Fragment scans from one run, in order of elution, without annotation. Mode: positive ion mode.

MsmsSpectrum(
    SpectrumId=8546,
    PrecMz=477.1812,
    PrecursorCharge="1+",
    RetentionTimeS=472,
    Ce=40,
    peakList={341.206: 999, 62.982: 84, 323.195: 82, 342.210: 60, 409.191: 56, 90.977: 30, 174.998: 16, 434.260: 14, 300.955: 14}
)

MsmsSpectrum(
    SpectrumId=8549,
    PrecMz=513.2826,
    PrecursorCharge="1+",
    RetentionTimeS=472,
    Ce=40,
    peakList={215.065: 999, 215.039: 415, 300.971: 329, 485.813: 249, 64.978: 192, 445.151: 155, 57.030: 144, 377.162: 142, 90.977: 128, 57.032: 127, 481.323: 124, 201.891: 118, 191.850: 111, 343.343: 109, 148.065: 108, 324.867: 104, 427.018: 101, 51.067: 100}
)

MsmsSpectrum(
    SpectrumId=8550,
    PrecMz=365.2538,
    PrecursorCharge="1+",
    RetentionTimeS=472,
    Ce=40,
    peakList={351.184: 999, 333.175: 553, 347.258: 421, 319.212: 137, 165.091: 131, 352.186: 128, 56.967: 86, 337.223: 86, 152.083: 68, 334.177: 61, 348.259: 50, 263.201: 47, 194.130: 42, 151.075: 42, 67.056: 39, 319.262: 39, 307.264: 38, 123.081: 37}
)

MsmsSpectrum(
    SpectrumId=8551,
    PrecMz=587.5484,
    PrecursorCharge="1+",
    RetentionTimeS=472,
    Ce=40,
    peakList={587.550: 999, 300.968: 61, 64.978: 52, 90.977: 29, 260.322: 22, 213.261: 20, 161.158: 20, 213.197: 19, 498.451: 19, 92.875: 19, 65.890: 16}
)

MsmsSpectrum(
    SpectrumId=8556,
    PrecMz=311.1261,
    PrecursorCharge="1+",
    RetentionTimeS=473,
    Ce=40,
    peakList={311.127: 999, 142.939: 424, 225.043: 24, 300.960: 18, 56.965: 18, 73.047: 16, 279.228: 14, 95.086: 14, 81.071: 12, 297.174: 12, 69.071: 12, 241.038: 11, 227.024: 11, 293.177: 10, 55.055: 9, 67.055: 9, 84.960: 9, 57.070: 8}
)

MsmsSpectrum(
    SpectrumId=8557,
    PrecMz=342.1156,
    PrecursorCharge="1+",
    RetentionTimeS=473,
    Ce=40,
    peakList={342.116: 999, 324.199: 252, 62.982: 207, 311.190: 75, 329.200: 63, 215.770: 34, 215.791: 25, 293.180: 23, 56.965: 21, 311.125: 19, 283.263: 17}
)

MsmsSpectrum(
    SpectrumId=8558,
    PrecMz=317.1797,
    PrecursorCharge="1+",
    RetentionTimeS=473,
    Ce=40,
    peakList={215.244: 999, 208.131: 363, 246.184: 283, 110.976: 278, 56.966: 263, 300.972: 239}
)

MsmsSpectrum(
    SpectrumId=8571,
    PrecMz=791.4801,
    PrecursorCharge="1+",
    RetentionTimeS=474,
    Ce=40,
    peakList={198.975: 999, 215.094: 227, 215.121: 160, 300.958: 102, 461.201: 77, 216.985: 68, 176.993: 64, 437.204: 61, 124.938: 55, 535.288: 43, 576.909: 39, 331.702: 38, 198.996: 37, 441.125: 37, 567.184: 36, 529.651: 35, 354.714: 32}
)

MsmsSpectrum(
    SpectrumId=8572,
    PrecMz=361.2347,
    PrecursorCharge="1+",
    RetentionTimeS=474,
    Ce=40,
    peakList={361.233: 999, 300.972: 56, 343.221: 55, 90.977: 38, 129.018: 37, 329.237: 33, 136.062: 26, 84.960: 24, 87.982: 22, 103.949: 18, 134.922: 18}
)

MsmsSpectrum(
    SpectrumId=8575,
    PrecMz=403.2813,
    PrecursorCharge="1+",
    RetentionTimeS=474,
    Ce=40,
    peakList={385.166: 999, 403.287: 574, 386.169: 125, 129.018: 79, 300.969: 67, 90.977: 61, 357.173: 44, 375.182: 43, 185.082: 34, 385.263: 26, 217.035: 24, 334.915: 24, 105.070: 20, 57.071: 20, 335.187: 20, 139.003: 14, 220.936: 14, 357.972: 14}
)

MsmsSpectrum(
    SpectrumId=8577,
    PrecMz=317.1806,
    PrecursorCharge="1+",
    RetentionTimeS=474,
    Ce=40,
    peakList={215.514: 999}
)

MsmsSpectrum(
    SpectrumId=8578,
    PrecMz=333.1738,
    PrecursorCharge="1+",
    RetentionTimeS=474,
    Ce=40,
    peakList={333.170: 999, 319.212: 578, 56.966: 176, 301.201: 113, 135.003: 96, 320.216: 81, 279.127: 61, 110.976: 60, 293.143: 49, 315.159: 47, 297.136: 46, 301.139: 42, 317.195: 39, 300.955: 36, 301.077: 34, 213.079: 34, 131.018: 32, 97.967: 32}
)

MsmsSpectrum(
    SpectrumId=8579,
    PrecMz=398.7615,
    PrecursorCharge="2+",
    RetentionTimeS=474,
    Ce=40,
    peakList={478.329: 999, 339.221: 614, 319.195: 560, 86.097: 468, 337.205: 467, 321.210: 393, 163.016: 177, 56.966: 167, 216.200: 142, 125.000: 140, 341.207: 135, 64.978: 134, 262.923: 134, 313.206: 130, 479.333: 107, 320.198: 90, 335.188: 90, 194.936: 87}
)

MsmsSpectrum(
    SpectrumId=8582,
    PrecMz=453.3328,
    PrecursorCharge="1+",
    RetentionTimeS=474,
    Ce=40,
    peakList={453.337: 999, 317.206: 455, 300.963: 117, 257.105: 96, 385.185: 53, 421.223: 47, 275.117: 36, 318.208: 35, 188.045: 30, 90.977: 27, 95.086: 26, 135.002: 26, 239.095: 24, 227.096: 19, 288.085: 18, 109.021: 18, 188.802: 18, 315.667: 17}
)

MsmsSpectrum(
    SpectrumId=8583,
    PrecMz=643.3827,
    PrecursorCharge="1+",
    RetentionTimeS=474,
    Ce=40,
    peakList={643.388: 999, 215.662: 504, 215.689: 399, 300.971: 252, 62.387: 125, 62.844: 94, 128.761: 92}
)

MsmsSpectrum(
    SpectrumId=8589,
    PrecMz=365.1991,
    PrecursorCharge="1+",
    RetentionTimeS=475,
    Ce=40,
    peakList={351.184: 999, 347.258: 730, 333.174: 611, 165.096: 145, 319.214: 104, 352.188: 103, 56.964: 82, 319.265: 70, 334.178: 69, 215.961: 62, 348.261: 62, 152.088: 48, 123.084: 42, 337.223: 39, 203.059: 36, 151.080: 36, 305.247: 35, 179.111: 32}
)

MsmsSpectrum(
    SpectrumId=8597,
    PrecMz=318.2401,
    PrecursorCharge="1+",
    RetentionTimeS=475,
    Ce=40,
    peakList={318.239: 999, 301.214: 160, 300.958: 25, 208.131: 22, 246.183: 17}
)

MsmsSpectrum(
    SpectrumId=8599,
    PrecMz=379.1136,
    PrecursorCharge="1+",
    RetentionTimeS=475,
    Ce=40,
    peakList={311.126: 999, 142.934: 207, 312.129: 66, 142.949: 46, 351.183: 19, 347.257: 19, 57.071: 16, 90.981: 13, 90.973: 11}
)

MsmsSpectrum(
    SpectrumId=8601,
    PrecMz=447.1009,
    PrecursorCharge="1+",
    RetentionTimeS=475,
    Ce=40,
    peakList={311.126: 999, 142.938: 262, 379.113: 230, 90.977: 67, 312.129: 48, 300.965: 29, 379.175: 19, 401.158: 13, 91.058: 11}
)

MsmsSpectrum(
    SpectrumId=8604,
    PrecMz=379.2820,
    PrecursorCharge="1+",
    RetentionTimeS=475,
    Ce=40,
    peakList={311.126: 999, 142.935: 208, 379.287: 131, 312.129: 98, 142.949: 42, 300.966: 15, 351.184: 15, 90.981: 14, 347.257: 14, 90.973: 12, 333.175: 11, 334.208: 10}
)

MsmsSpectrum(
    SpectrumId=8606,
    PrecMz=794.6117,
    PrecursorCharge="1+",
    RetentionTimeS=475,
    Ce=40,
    peakList={794.620: 999, 198.974: 266, 300.985: 116, 300.931: 71, 484.324: 57, 216.258: 37, 176.994: 34, 56.041: 30}
)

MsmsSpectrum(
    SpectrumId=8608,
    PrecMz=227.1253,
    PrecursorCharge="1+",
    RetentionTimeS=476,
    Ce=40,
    peakList={90.977: 999, 227.126: 233, 158.964: 185, 84.960: 16}
)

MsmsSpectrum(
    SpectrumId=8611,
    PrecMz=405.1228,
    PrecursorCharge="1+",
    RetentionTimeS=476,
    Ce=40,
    peakList={387.250: 999, 222.920: 141, 373.097: 139, 391.107: 55, 214.962: 41, 204.909: 28, 388.255: 26, 240.931: 18, 236.936: 16, 64.978: 15, 374.100: 15, 223.131: 12}
)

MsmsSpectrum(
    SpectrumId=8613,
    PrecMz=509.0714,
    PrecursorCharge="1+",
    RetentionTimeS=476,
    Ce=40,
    peakList={311.126: 999, 142.938: 344, 441.083: 323, 90.977: 84, 509.071: 81, 226.891: 58, 244.902: 49, 294.878: 41, 220.935: 27, 164.921: 24, 300.982: 24, 64.978: 15, 311.093: 12}
)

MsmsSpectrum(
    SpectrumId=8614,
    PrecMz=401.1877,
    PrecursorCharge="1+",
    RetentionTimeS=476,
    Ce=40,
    peakList={341.131: 999, 172.943: 811, 154.932: 734, 136.922: 401, 56.966: 392, 323.120: 353, 215.244: 299, 190.954: 235, 333.173: 219, 355.151: 161, 351.184: 126, 359.144: 124, 86.097: 121, 342.133: 93, 339.220: 90, 300.966: 90, 340.226: 63, 305.111: 61}
)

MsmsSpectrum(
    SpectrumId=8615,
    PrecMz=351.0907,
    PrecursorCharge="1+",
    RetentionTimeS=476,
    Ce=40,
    peakList={351.091: 999, 90.977: 354, 337.203: 279, 319.192: 240, 282.906: 177, 214.269: 91, 62.982: 80, 300.968: 75, 56.965: 55, 220.935: 52, 84.960: 37, 218.869: 36, 300.916: 35, 319.230: 33, 322.955: 24, 333.174: 22, 110.975: 22, 69.071: 21}
)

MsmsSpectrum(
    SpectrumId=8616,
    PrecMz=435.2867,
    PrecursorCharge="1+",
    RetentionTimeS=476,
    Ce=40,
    peakList={435.281: 999, 214.219: 330, 421.227: 182, 214.245: 163, 300.952: 120, 403.217: 100, 412.714: 45, 422.226: 42, 70.928: 40, 56.966: 36, 66.008: 34, 93.071: 34, 137.837: 29, 84.107: 28}
)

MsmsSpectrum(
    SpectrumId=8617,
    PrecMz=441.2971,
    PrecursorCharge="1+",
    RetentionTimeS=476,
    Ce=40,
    peakList={311.126: 999, 142.939: 297, 441.302: 240, 226.891: 125, 244.902: 117, 312.130: 110, 214.221: 57, 90.977: 30, 95.086: 23, 423.328: 18, 121.101: 16, 381.280: 16, 107.086: 16, 214.184: 15, 135.117: 14, 300.950: 14, 109.101: 13, 83.086: 13}
)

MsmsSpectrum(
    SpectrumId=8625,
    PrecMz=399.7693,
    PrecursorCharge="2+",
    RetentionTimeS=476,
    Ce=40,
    peakList={339.221: 999, 478.329: 906, 321.210: 723, 86.097: 546, 479.332: 286, 56.966: 202, 163.016: 197, 125.000: 183, 340.223: 161, 313.205: 145, 319.195: 131, 322.213: 109, 320.198: 96, 184.073: 89, 71.074: 84, 338.209: 75, 353.237: 74, 300.944: 67}
)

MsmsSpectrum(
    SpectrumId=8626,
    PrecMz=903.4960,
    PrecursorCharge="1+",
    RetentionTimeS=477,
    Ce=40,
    peakList={286.990: 999, 903.495: 419, 461.202: 62, 268.979: 58, 124.938: 49, 305.001: 47, 300.961: 36, 142.948: 27, 176.993: 13, 609.467: 12, 287.994: 12, 790.460: 12, 325.214: 11}
)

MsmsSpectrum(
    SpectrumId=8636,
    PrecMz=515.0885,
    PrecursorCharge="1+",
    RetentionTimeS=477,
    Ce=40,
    peakList={311.126: 999, 379.114: 529, 142.939: 296, 447.100: 122, 90.977: 108, 300.978: 101, 379.168: 34, 300.937: 28, 380.113: 25, 312.128: 23, 401.160: 20, 84.105: 17, 151.163: 16, 316.029: 14, 311.093: 12}
)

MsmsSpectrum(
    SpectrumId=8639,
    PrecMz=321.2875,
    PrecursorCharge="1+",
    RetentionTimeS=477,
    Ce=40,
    peakList={303.220: 999}
)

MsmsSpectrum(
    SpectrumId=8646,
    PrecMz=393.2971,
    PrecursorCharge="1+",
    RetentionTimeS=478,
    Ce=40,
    peakList={216.538: 999}
)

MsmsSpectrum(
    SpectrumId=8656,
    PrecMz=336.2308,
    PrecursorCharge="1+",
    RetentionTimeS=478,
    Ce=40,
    peakList={192.100: 999, 172.943: 748, 154.932: 518, 56.966: 475, 136.922: 325, 190.953: 245, 206.115: 199, 323.121: 185, 94.027: 128, 217.254: 81, 318.240: 68, 95.086: 62, 217.227: 62, 193.103: 55, 186.959: 54, 218.869: 51, 300.956: 50, 90.977: 50}
)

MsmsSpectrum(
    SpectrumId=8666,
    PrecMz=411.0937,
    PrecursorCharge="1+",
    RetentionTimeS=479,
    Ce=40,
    peakList={411.094: 999, 337.205: 17, 319.194: 13, 343.131: 13, 281.136: 12, 81.070: 11, 86.097: 8, 396.072: 7, 95.086: 7, 64.978: 6, 109.065: 6, 300.945: 6, 339.221: 5, 131.085: 5, 125.000: 5, 109.102: 5, 321.212: 5, 300.977: 5}
)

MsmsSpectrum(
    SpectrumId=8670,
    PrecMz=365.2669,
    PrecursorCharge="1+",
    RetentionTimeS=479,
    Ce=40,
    peakList={365.268: 999, 351.185: 330, 333.174: 248, 347.258: 145, 213.887: 132, 56.966: 46, 165.091: 40, 203.053: 40, 352.186: 38, 300.960: 37, 319.212: 31, 334.176: 30, 239.096: 28, 319.263: 22, 97.968: 17, 348.261: 17, 337.222: 17, 253.111: 17}
)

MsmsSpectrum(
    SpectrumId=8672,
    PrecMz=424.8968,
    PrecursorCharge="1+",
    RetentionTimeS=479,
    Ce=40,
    peakList={365.193: 999, 90.977: 456, 288.922: 376, 281.135: 286, 220.935: 204, 207.064: 111, 309.132: 76, 369.153: 74, 327.141: 68}
)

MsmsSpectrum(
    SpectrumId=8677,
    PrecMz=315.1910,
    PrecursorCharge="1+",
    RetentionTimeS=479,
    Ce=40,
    peakList={315.191: 999, 301.060: 41, 282.905: 15, 62.982: 13, 285.029: 13, 84.960: 12, 232.929: 10, 158.928: 10, 302.058: 8, 250.939: 6, 93.070: 6, 64.978: 5}
)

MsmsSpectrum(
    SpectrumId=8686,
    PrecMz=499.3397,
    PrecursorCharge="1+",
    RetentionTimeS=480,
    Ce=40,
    peakList={499.341: 999, 226.951: 452, 90.977: 447, 158.964: 200, 215.854: 143, 300.960: 51, 455.351: 46, 481.334: 32, 215.829: 30, 467.313: 27, 256.894: 22, 84.960: 22, 432.877: 18, 293.155: 16, 362.925: 15, 302.901: 15, 159.052: 15, 409.405: 15}
)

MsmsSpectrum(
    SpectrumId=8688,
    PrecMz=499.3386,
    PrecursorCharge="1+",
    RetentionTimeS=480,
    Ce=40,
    peakList={499.341: 999, 226.951: 500, 90.977: 476, 158.964: 190, 216.169: 80, 216.196: 80, 300.965: 38, 455.352: 36, 467.317: 34, 481.331: 31, 311.128: 28, 226.926: 25, 256.896: 21, 84.960: 20, 437.338: 18, 274.905: 18, 98.878: 16, 81.070: 15}
)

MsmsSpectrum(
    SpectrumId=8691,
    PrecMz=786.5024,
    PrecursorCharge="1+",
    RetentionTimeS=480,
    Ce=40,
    peakList={786.499: 999, 461.204: 895, 184.074: 704, 124.938: 684, 463.218: 634, 86.097: 177, 300.969: 151, 125.000: 146, 142.948: 142, 462.207: 75, 154.942: 59, 198.975: 54, 176.993: 50, 461.129: 43, 172.953: 34, 185.078: 31, 678.828: 30, 373.166: 30}
)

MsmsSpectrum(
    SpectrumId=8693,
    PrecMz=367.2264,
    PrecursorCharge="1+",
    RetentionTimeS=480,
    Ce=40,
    peakList={335.189: 999, 367.221: 744, 353.200: 532, 317.179: 247, 349.213: 198, 56.965: 146, 336.191: 109, 217.150: 95, 217.124: 82, 90.977: 62, 110.976: 55, 335.144: 43, 300.975: 40, 84.960: 39, 353.156: 37, 321.210: 34, 239.095: 33, 95.086: 31}
)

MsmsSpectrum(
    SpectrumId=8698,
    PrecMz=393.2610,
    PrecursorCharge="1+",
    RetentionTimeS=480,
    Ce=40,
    peakList={393.257: 999, 110.072: 26, 377.756: 13, 156.076: 12, 300.944: 11, 300.988: 9, 324.889: 9, 64.978: 9, 361.233: 8}
)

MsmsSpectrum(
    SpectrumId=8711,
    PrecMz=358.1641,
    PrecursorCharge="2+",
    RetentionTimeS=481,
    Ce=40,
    peakList={358.164: 999, 257.142: 187, 275.153: 162, 147.031: 158, 277.138: 147, 131.002: 142, 156.036: 120, 149.012: 100, 320.256: 100, 158.997: 66, 216.059: 65, 228.057: 64, 98.976: 62, 313.168: 54, 293.054: 50, 56.966: 48, 112.991: 48, 97.029: 46}
)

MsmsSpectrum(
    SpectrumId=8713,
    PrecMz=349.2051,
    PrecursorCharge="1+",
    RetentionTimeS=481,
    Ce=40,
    peakList={335.189: 999, 317.178: 427, 215.163: 131, 56.966: 128, 110.976: 105, 336.192: 96, 128.986: 61, 318.183: 46, 82.945: 32, 277.110: 28, 71.952: 28, 333.173: 26, 300.950: 25, 97.968: 24, 84.960: 23, 143.002: 21, 269.150: 18, 161.012: 18}
)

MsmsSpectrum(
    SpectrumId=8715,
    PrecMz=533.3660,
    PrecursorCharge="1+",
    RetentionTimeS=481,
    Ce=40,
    peakList={533.366: 999, 214.198: 189, 300.977: 41, 90.977: 19, 64.978: 15, 515.685: 14}
)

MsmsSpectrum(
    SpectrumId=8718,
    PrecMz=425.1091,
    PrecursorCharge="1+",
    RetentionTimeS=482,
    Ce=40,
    peakList={425.111: 999, 90.977: 441, 288.922: 370, 365.193: 246, 220.935: 220, 281.136: 71, 95.086: 21, 165.092: 20, 207.064: 20, 319.197: 18, 309.131: 17, 109.102: 17, 289.925: 17, 337.207: 15, 81.070: 15, 327.142: 15, 369.152: 14, 300.950: 13}
)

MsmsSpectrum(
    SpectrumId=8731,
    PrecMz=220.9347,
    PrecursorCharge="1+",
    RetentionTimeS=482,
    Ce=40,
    peakList={90.977: 999, 58.066: 337, 216.977: 33, 148.076: 27, 160.076: 21, 138.091: 19, 96.081: 19, 74.061: 13, 162.128: 11}
)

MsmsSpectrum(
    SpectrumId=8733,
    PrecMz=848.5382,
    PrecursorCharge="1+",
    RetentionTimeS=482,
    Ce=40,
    peakList={215.172: 999, 780.545: 699, 215.146: 400, 300.965: 396, 146.981: 386, 86.097: 376, 721.473: 185, 530.565: 138, 523.164: 133, 525.190: 122, 426.817: 104}
)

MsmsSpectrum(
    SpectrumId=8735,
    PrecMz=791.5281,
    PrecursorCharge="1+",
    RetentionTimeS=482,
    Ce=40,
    peakList={198.974: 999, 216.141: 226, 124.938: 71, 461.203: 71, 176.993: 67, 437.205: 54, 216.985: 48, 300.953: 45, 511.289: 31, 301.209: 25, 87.944: 24, 141.018: 23, 220.842: 23, 495.545: 23, 113.886: 22, 522.742: 22, 251.294: 22}
)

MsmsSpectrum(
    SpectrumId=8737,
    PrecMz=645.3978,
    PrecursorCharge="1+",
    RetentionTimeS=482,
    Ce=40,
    peakList={645.390: 999, 300.951: 80, 585.338: 64, 156.833: 35, 90.977: 33, 208.043: 33, 73.926: 32, 77.023: 31, 508.570: 29, 196.841: 29, 71.011: 26}
)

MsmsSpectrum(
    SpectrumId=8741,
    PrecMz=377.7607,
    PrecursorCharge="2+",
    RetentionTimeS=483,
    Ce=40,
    peakList={57.071: 999, 71.086: 613, 111.044: 440, 377.761: 365, 85.102: 306, 213.847: 89, 213.820: 47, 300.960: 38, 53.003: 32, 56.966: 28, 341.206: 26, 98.976: 26, 58.074: 25, 55.055: 23, 283.195: 22, 112.048: 22, 69.071: 22, 97.029: 19}
)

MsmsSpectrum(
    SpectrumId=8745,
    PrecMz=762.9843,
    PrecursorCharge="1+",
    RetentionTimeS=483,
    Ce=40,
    peakList={184.074: 999, 185.077: 268, 86.097: 216, 214.003: 194, 125.000: 175, 186.078: 125, 457.232: 124, 87.100: 57, 60.081: 44, 300.950: 42, 458.235: 34, 126.003: 30, 98.984: 30, 459.247: 28, 127.004: 25, 120.966: 24, 195.004: 21, 109.101: 17}
)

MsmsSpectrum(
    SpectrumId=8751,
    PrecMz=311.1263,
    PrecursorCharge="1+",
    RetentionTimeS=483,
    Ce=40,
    peakList={311.127: 999, 142.939: 410, 216.061: 34, 279.232: 28, 81.070: 13, 84.960: 11, 300.966: 11, 95.086: 11, 225.044: 8, 73.047: 8, 69.071: 7, 297.172: 6, 283.177: 6, 67.055: 6, 93.071: 6, 109.101: 5, 57.071: 5}
)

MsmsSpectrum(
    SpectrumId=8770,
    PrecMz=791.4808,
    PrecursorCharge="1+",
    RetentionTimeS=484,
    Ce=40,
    peakList={198.975: 999, 215.204: 149, 215.178: 98, 124.938: 94, 176.993: 64, 300.973: 53, 216.986: 52, 437.203: 49, 461.204: 47, 535.291: 38, 301.209: 31, 81.070: 24, 142.948: 23, 196.896: 20, 63.008: 20}
)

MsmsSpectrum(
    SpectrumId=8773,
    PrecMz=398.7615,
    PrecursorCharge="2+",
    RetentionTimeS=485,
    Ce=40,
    peakList={478.329: 999, 339.221: 684, 319.195: 545, 86.097: 492, 321.210: 395, 337.205: 353, 163.016: 213, 262.923: 213, 64.978: 202, 56.966: 183, 125.000: 179, 213.512: 171, 213.485: 125, 313.207: 125, 194.936: 121, 479.332: 96, 320.199: 82, 419.255: 81}
)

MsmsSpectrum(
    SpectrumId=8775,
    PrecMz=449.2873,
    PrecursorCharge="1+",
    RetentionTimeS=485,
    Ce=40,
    peakList={449.286: 999, 127.036: 22, 300.967: 21, 337.160: 17, 111.042: 16, 199.095: 10, 171.063: 8, 320.255: 7, 313.121: 7, 90.977: 6}
)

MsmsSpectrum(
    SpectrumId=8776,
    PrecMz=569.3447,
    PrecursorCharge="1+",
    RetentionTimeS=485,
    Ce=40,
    peakList={569.345: 999, 213.837: 138, 300.969: 38, 90.977: 18, 64.978: 11, 523.266: 9, 311.684: 9, 321.790: 8, 99.008: 7}
)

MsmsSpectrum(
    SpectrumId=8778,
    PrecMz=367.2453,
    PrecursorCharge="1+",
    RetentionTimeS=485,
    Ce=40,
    peakList={367.247: 999, 353.200: 478, 335.189: 213, 214.064: 117, 214.038: 83, 56.966: 65, 354.204: 45, 300.953: 44, 90.977: 43, 349.214: 41, 317.180: 33, 81.071: 21, 110.976: 21, 95.086: 20, 336.194: 20, 231.134: 19, 93.070: 19, 199.066: 17}
)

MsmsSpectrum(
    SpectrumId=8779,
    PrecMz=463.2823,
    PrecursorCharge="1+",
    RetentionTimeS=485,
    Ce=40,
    peakList={463.285: 999, 300.971: 167, 445.292: 114, 449.255: 92, 64.978: 74, 431.329: 68, 413.239: 52, 203.033: 43, 174.907: 42, 143.002: 41, 68.036: 40, 176.961: 37}
)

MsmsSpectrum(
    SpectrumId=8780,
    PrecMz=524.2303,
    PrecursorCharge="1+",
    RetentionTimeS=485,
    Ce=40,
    peakList={524.230: 999, 105.070: 109, 300.968: 96, 64.978: 38, 384.704: 36, 99.125: 28, 90.977: 27}
)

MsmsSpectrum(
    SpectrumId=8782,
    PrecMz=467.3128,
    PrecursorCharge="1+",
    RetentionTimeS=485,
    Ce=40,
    peakList={467.310: 999, 262.923: 178, 64.978: 170, 214.029: 106, 194.936: 91, 213.990: 84, 330.909: 75, 90.977: 40, 435.137: 32, 51.922: 30, 214.063: 27, 51.924: 27, 435.347: 26, 300.952: 26, 274.905: 26, 435.287: 23, 214.135: 22, 456.806: 19}
)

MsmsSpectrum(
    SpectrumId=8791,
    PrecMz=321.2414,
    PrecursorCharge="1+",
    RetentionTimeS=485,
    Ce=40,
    peakList={300.978: 999, 300.935: 353, 304.236: 225, 56.966: 182, 294.176: 162, 106.104: 148}
)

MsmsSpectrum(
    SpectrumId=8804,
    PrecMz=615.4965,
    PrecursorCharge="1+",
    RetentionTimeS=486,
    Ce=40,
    peakList={615.493: 999, 300.987: 41, 300.943: 36, 551.717: 29, 83.086: 26, 204.097: 26, 59.006: 23, 377.810: 23, 53.046: 21, 401.411: 21, 53.037: 18}
)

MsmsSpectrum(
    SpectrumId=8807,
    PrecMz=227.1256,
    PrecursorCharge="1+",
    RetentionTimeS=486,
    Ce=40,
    peakList={90.977: 999, 158.964: 193, 227.126: 169, 192.183: 25, 69.071: 19, 210.194: 18, 83.086: 12, 70.074: 11, 57.071: 10, 55.055: 10}
)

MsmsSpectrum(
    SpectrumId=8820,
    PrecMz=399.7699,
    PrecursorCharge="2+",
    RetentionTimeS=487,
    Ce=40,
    peakList={339.221: 999, 478.329: 907, 321.210: 625, 86.097: 514, 479.333: 255, 340.224: 196, 163.016: 186, 125.000: 184, 56.966: 184, 313.206: 140, 319.195: 115, 215.911: 107, 85.029: 106, 322.214: 87, 353.242: 81, 331.218: 73, 57.071: 70, 71.074: 70}
)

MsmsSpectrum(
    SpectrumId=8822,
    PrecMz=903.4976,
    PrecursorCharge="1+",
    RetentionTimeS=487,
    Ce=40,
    peakList={286.990: 999, 903.497: 406, 215.167: 147, 268.981: 81, 461.206: 67, 124.938: 52, 305.001: 44, 300.950: 32, 142.948: 27, 300.987: 22, 287.993: 16, 134.006: 11, 73.958: 10}
)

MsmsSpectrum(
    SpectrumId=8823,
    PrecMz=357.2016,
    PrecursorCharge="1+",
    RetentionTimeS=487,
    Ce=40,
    peakList={357.200: 999, 90.977: 690, 288.922: 444, 220.935: 407, 321.259: 112, 91.058: 107, 73.048: 103, 311.188: 91, 325.207: 86, 343.215: 80, 320.257: 78, 319.225: 71, 287.007: 50, 293.177: 40, 307.193: 34, 56.966: 33, 277.138: 33, 109.101: 28}
)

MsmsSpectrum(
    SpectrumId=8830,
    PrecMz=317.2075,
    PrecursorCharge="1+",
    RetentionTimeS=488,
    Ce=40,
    peakList={317.207: 999, 216.298: 12}
)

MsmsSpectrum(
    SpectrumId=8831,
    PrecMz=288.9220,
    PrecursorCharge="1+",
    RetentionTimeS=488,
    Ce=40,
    peakList={90.977: 999, 220.934: 627, 288.922: 27, 257.063: 17}
)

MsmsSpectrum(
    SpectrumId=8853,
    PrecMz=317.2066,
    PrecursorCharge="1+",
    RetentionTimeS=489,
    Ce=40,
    peakList={317.206: 999, 215.920: 25, 300.967: 6}
)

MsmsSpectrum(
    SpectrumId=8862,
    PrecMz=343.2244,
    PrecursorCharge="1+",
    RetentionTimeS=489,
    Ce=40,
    peakList={343.222: 999, 311.189: 412, 329.200: 195, 293.179: 172, 56.966: 99, 325.210: 51, 312.193: 42, 215.779: 40, 330.203: 17, 181.051: 17, 294.182: 16, 71.953: 12, 84.960: 11, 311.124: 11, 240.233: 9, 284.267: 8, 110.975: 8, 72.960: 7}
)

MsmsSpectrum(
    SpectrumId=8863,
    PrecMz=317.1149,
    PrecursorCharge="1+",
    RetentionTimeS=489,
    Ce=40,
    peakList={317.115: 999, 215.387: 32}
)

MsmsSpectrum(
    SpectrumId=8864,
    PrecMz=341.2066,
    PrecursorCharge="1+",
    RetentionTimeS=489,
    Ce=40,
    peakList={341.206: 999, 309.175: 42, 327.186: 40, 90.977: 24, 310.172: 20, 313.222: 12, 80.948: 11, 84.960: 10, 291.164: 10, 141.022: 8, 281.226: 7, 57.071: 7, 282.175: 7, 323.195: 7, 331.231: 7, 56.965: 6, 300.984: 6, 283.262: 6}
)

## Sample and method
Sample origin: Triticum aestivum
Acquired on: Thermo Q Exactive HF-X Orbitrap
Strain: Zhoumai 22
Extract: 80% methanol
Method: positive polarity, C18
Material: grain
Run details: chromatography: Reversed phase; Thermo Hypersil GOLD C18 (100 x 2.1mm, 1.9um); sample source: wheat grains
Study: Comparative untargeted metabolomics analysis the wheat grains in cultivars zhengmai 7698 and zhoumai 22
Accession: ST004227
